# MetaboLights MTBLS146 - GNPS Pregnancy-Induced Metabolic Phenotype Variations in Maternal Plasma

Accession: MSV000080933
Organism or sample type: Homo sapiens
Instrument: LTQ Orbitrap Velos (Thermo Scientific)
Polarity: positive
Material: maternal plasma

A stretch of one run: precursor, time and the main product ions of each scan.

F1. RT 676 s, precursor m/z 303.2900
103.141 14
104.126 34
131.161 24
132.116 100
133.091 10
150.123 8
155.160 4
158.157 14
159.170 5
173.149 11
176.161 12
183.171 16
184.144 5
201.141 74
202.123 46
203.130 6
228.235 6
246.271 12

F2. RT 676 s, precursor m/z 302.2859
90.097 4
103.101 10
104.080 28
131.154 20
132.095 82
141.140 4
150.103 6
158.136 13
173.143 14
176.161 11
183.130 20
201.148 100
202.166 42
219.134 5
220.217 5
228.221 8
246.259 16
285.271 15

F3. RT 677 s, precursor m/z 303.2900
132.147 100
133.112 8
141.154 3
150.152 8
155.156 4
158.182 16
159.179 5
170.201 3
173.161 11
176.160 12
183.181 19
184.166 5
201.171 78
202.162 46
203.144 4
220.195 4
228.228 7
246.279 14

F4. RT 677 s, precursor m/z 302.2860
90.116 5
103.124 13
104.126 30
115.094 4
131.121 22
132.145 92
141.148 4
150.087 7
155.149 6
158.173 13
173.176 14
176.217 10
183.188 23
201.159 100
202.163 42
220.275 4
246.300 20
285.324 14

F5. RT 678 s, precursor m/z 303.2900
105.144 3
132.135 100
133.123 10
141.164 3
150.162 7
155.185 4
158.200 16
159.174 4
173.196 11
176.211 12
183.204 18
184.211 5
201.165 76
202.165 47
203.178 5
220.228 4
228.281 7
246.296 13

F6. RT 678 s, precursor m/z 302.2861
104.123 27
115.090 3
131.163 21
132.136 90
141.157 4
150.137 8
158.169 13
159.125 4
173.157 12
176.161 10
183.148 23
201.148 100
202.166 46
219.195 4
220.200 4
228.260 8
246.286 17
285.275 11

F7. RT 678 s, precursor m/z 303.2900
122.144 4
133.156 18
150.151 12
155.154 5
158.208 22
159.206 7
173.210 13
174.211 3
176.224 17
183.190 22
184.192 8
201.226 100
202.192 68
203.178 9
219.216 4
220.242 5
228.291 8
258.315 4

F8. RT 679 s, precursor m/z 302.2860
90.083 5
103.111 13
104.098 35
131.100 25
132.103 100
141.141 4
150.110 9
155.122 5
158.131 17
173.152 13
176.142 12
183.154 21
201.143 100
202.146 48
220.239 5
228.262 10
246.227 17
285.354 8

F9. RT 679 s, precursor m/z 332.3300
117.136 4
119.112 61
212.269 73
214.273 14
240.302 100
270.335 2

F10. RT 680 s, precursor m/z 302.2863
90.061 4
103.093 14
104.089 33
131.105 25
132.092 100
141.172 3
150.093 8
155.113 4
158.089 15
170.195 4
173.141 11
176.101 10
183.119 20
201.150 91
202.117 39
220.171 5
228.233 11
246.244 14

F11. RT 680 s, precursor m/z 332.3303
117.116 7
119.142 100
136.172 3
214.274 20
240.962 5
270.320 2
314.284 3

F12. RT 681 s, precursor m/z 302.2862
90.066 3
103.133 13
104.090 34
131.117 27
132.126 100
150.108 8
155.099 4
158.157 16
170.194 3
173.164 10
176.123 13
183.127 21
201.153 83
202.142 38
220.274 4
228.252 7
246.256 13
284.311 4

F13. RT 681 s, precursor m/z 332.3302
117.144 6
119.145 100
314.357 2
315.377 2

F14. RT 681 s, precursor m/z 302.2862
103.115 15
104.119 37
122.117 3
131.147 27
132.115 100
141.146 3
150.150 9
155.185 4
158.177 15
173.178 10
176.156 13
183.183 16
201.158 72
202.173 31
219.219 2
220.214 3
228.210 6
246.299 12

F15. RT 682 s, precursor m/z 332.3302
117.125 5
119.107 89
136.162 2
212.243 100
240.953 6
314.304 2
315.337 4

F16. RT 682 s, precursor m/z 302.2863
103.099 12
104.091 34
131.139 25
132.101 100
141.147 4
150.122 8
158.178 16
170.208 5
173.133 11
176.154 13
183.158 18
201.145 77
202.170 37
214.224 4
228.241 8
246.268 13
258.223 4
284.340 8

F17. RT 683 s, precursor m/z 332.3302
117.152 5
119.154 98
136.178 3
212.264 100
287.147 3
314.317 4
315.362 6

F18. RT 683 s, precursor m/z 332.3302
117.083 5
119.145 100
257.214 2
277.237 2
287.161 4
314.343 4
315.336 9

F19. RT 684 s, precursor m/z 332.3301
117.122 6
119.124 100
212.260 100
241.211 8
257.153 2
277.221 4
287.243 7
315.313 14

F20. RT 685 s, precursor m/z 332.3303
117.102 7
119.145 100
136.171 3
257.168 5
277.257 9
287.101 13
288.303 2
296.333 2
300.190 3
303.286 4
315.364 27
316.298 2

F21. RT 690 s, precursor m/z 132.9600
87.081 10
88.052 3
88.976 96
90.035 3
100.983 100
105.047 32
119.008 3

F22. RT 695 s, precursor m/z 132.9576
87.003 9
88.028 6
88.949 89
89.961 2
100.997 100
105.075 25
115.059 2
119.049 3

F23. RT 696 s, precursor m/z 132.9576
88.948 86
101.030 100
105.068 23
115.041 3

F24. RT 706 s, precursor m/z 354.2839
175.136 100
336.705 6
337.389 21

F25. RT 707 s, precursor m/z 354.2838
103.109 100
175.094 90
337.228 25

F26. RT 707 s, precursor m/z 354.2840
103.114 100
175.120 88
337.196 27

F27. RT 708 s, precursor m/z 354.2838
103.105 100
175.082 82
337.358 22

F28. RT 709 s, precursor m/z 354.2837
103.108 100
175.129 87
337.235 25

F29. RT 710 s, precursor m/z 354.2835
103.127 100
175.115 86
337.337 23

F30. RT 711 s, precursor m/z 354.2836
103.131 100
175.122 86
337.348 21

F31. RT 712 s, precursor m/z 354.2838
103.117 100
175.117 89
337.180 24

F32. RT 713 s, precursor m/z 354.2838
103.070 100
175.101 85
337.199 27

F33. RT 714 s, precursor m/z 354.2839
103.060 100
175.087 94
337.175 30

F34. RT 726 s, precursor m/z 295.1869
183.031 40
218.855 4
232.877 100
237.152 4
238.192 4
245.288 6
249.281 5
251.059 10
252.244 6
254.173 3
259.224 4
262.172 4
263.233 21
264.249 7
265.090 13
267.142 6
277.298 45
280.262 3

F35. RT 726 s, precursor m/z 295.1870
183.012 65
219.023 4
223.096 5
232.858 100
233.892 4
238.274 5
245.213 4
250.797 15
252.189 5
259.283 3
262.253 6
263.277 28
264.244 8
265.046 15
266.272 4
267.277 7
277.256 44
280.269 5

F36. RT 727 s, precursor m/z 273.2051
110.996 4
129.080 7
143.068 69
161.081 100
215.179 3
217.246 2
227.250 3
228.155 4
229.212 3
230.237 5
231.195 2
241.203 16

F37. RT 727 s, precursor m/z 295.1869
179.059 3
183.072 73
223.117 4
232.945 100
235.155 3
241.054 4
249.259 3
251.141 10
259.139 6
262.288 3
263.309 22
264.209 7
265.188 18
266.300 4
267.253 9
277.317 46
279.300 2
280.309 5

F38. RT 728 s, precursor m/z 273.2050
111.090 3
129.106 6
143.084 72
161.126 100
215.221 4
227.251 3
228.168 5
229.280 3
241.159 15
255.301 2

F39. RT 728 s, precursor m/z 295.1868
171.119 4
183.035 75
232.862 100
233.956 5
237.092 5
238.202 7
239.086 5
245.217 7
250.128 8
251.038 13
252.115 7
263.332 39
264.204 6
265.169 17
266.245 4
267.228 7
277.279 64
280.259 9

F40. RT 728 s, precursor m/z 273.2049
111.083 4
129.091 7
143.070 77
161.097 100
215.165 2
216.225 2
227.207 3
229.256 3
241.208 17
255.233 2

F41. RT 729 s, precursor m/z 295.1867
183.094 56
211.241 3
219.107 3
223.011 5
232.918 100
233.972 8
235.067 2
237.219 4
251.147 9
254.278 3
263.287 18
264.245 7
265.227 9
277.318 32
278.324 2
279.255 2
280.299 5

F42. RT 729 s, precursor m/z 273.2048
111.059 2
129.052 6
143.069 75
161.059 100
215.190 5
216.145 2
227.181 4
228.203 5
229.138 3
230.154 3
241.139 18
255.210 3

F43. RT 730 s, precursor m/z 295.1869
183.062 59
218.958 5
223.171 4
225.182 3
232.921 100
233.923 4
239.261 4
249.204 3
250.245 2
251.071 7
252.257 4
254.290 3
259.290 3
262.283 3
263.320 23
265.299 11
267.200 7
277.280 39

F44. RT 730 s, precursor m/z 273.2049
129.150 6
143.078 75
161.101 100
215.273 4
227.201 3
228.138 5
229.166 3
230.227 4
231.183 4
241.231 17
245.262 2
255.243 2

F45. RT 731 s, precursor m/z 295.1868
161.179 3
183.119 45
203.120 3
218.809 3
232.866 100
233.881 10
237.267 4
238.295 5
249.201 3
250.209 5
251.139 10
252.272 7
259.271 3
263.157 22
265.210 8
267.291 7
277.301 21
281.259 5

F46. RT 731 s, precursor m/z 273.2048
111.063 3
129.069 7
143.058 63
161.055 100
215.244 3
227.158 3
228.234 3
229.162 6
230.227 4
231.242 3
241.190 19
243.108 3
245.134 2
255.254 3

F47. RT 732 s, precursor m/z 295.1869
183.050 44
218.955 3
232.862 100
233.948 5
237.253 3
238.285 4
249.266 3
251.057 12
252.189 5
253.223 4
263.305 14
264.219 7
265.180 8
266.286 3
267.224 7
277.273 24
279.193 4
280.292 3

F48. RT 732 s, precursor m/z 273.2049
111.132 3
143.101 74
161.104 100
215.265 4
227.222 4
228.258 6
229.216 5
230.218 4
231.199 4
241.207 18
255.172 3

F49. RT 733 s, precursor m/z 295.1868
183.065 26
199.213 3
218.869 3
232.917 100
233.906 8
238.205 8
250.279 5
251.066 8
252.238 4
253.286 4
254.270 3
263.270 16
264.259 5
265.114 8
266.214 3
277.260 19
280.297 3

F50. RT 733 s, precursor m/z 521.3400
185.196 5
258.276 3
443.377 2
503.447 100
504.239 4

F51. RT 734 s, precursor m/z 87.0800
55.019 100
57.058 12
69.074 10

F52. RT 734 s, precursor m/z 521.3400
185.184 3
502.662 100
503.494 50

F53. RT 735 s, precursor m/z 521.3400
185.184 3
502.529 100
503.345 89
504.254 3

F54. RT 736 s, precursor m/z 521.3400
185.181 6
258.201 3
443.348 2
461.350 3
503.548 100
504.178 4

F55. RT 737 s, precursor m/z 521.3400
185.183 6
258.227 4
443.347 3
461.331 4
503.527 100
504.345 2

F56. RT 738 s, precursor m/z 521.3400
185.130 10
258.237 5
337.405 3
443.396 3
461.363 6
503.380 100
504.051 7

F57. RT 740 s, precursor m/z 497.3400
185.198 6
478.518 100
479.384 95
480.257 3

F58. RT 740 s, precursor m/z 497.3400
185.196 6
479.486 100
480.326 2

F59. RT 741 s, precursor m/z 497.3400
184.109 100
185.073 8
479.416 76

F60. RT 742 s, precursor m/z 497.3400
185.119 3
478.682 100
479.443 31
